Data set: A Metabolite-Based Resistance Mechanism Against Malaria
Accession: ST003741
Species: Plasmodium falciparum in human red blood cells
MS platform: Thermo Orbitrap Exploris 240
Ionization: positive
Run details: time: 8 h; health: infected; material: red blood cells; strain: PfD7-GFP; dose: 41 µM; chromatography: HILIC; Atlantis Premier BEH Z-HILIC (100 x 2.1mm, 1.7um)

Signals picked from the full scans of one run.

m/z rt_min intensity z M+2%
888.1142 17.34 1.8e5 - -
892.3514 17.34 1.6e5 - -
846.8865 17.34 1.6e5 - -
894.4673 17.34 1.6e5 - -
800.6293 17.34 1.5e5 - -
888.3511 17.34 1.4e5 - -
838.9995 17.34 1.4e5 3 -
758.7506 17.34 1.4e5 - -
838.2772 17.34 1.2e5 - -
848.6658 17.34 9.1e4 - -
845.1642 17.34 8.9e4 2 -
889.5266 17.34 8.1e4 - -
614.1618 17.34 6.0e4 - -
796.1044 17.35 2.3e5 - -
888.2325 17.35 1.8e5 - -
891.5275 17.35 1.7e5 - -
758.3995 17.35 1.5e5 - -
850.5574 17.35 1.4e5 - -
896.5241 17.35 1.4e5 - -
891.7634 17.35 1.4e5 - -
896.6428 17.35 1.3e5 - -
894.7002 17.35 1.2e5 - -
890.2328 17.35 9.2e4 - -
194.9747 17.35 8.5e4 - -
368.2193 17.35 5.8e4 - -
840.7774 17.37 1.1e5 - -
892.4700 17.37 1.0e5 - -
759.1001 17.37 9.1e4 - -
886.5247 17.37 7.1e4 - -
800.0520 17.38 2.3e5 - -
889.9979 17.38 1.7e5 - -
844.2743 17.38 1.5e5 - -
840.7216 17.38 1.4e5 - -
890.1157 17.38 1.2e5 - -
841.9439 17.38 1.2e5 - -
896.8799 17.38 1.1e5 - -
845.2212 17.38 1.0e5 - -
839.2198 17.38 9.9e4 - -
893.7629 17.38 9.1e4 - -
832.2722 17.38 9.1e4 - -
845.1095 17.38 8.9e4 - -
887.2324 17.38 8.4e4 - -
889.0574 17.38 7.5e4 - -
844.9969 17.40 1.6e5 - -
893.5874 17.40 1.2e5 - -
374.3009 17.40 6.5e4 - -
839.2785 17.40 5.5e4 - -
779.2439 17.42 1.2e5 - -
794.8924 17.42 1.1e5 - -
840.1091 17.42 7.6e4 - -
894.4074 17.42 7.3e4 - -
756.4490 17.43 7.6e4 - -
837.2712 17.43 6.8e4 - -
885.7433 17.45 7.9e4 - -
273.2535 17.45 6.4e4 - -
798.3687 17.48 7.3e4 - -
758.5007 17.49 6.8e4 - -
802.3132 17.49 5.8e4 - -
194.1172 17.51 3.3e5 - -
100.1119 17.51 1.8e5 - -
113.1072 17.52 4.8e5 - -
88.0755 17.52 3.2e5 - -
167.1541 17.52 1.2e5 - -
184.1806 17.54 2.3e5 1 -
159.1490 17.54 6.6e4 - -
75.0933 17.54 5.5e4 - -
114.0912 17.55 1.4e5 - -
182.1650 17.55 1.2e5 - -
116.1069 17.55 1.1e5 - -
144.1382 17.55 5.8e4 - -
157.1334 17.57 1.2e5 - -
143.1541 17.57 1.0e5 - -
156.1494 17.59 8.6e4 - -
117.1385 17.59 6.3e4 - -
217.1908 17.60 5.6e4 - -
210.1962 17.66 5.3e4 - -
393.3387 17.68 6.4e4 - -
118.0861 17.71 2.5e5 - -
194.1173 17.76 2.6e5 - -
171.1490 17.76 2.4e5 - -
171.1490 17.83 2.5e5 - -
98.0711 17.94 2.0e5 - -
194.1173 17.96 2.2e5 - -
85.0758 17.96 1.9e5 - -
74.0977 18.05 5.5e4 - -
113.1071 18.07 3.3e5 - -
88.0755 18.14 2.3e5 - -
85.0758 18.17 3.5e5 - -
98.0711 18.17 1.9e5 - -
98.0711 18.47 4.9e5 - -
124.0867 18.47 1.3e5 - -
194.1172 18.58 1.1e5 - -
131.0813 18.59 6.5e4 - -
124.0867 18.66 2.7e5 - -
81.0445 18.66 9.5e4 - -
124.0867 18.73 2.3e5 - -
131.0813 18.73 1.9e5 - -
74.0972 18.73 1.3e5 - -
110.0710 18.73 1.1e5 - -
81.0445 18.73 9.3e4 - -
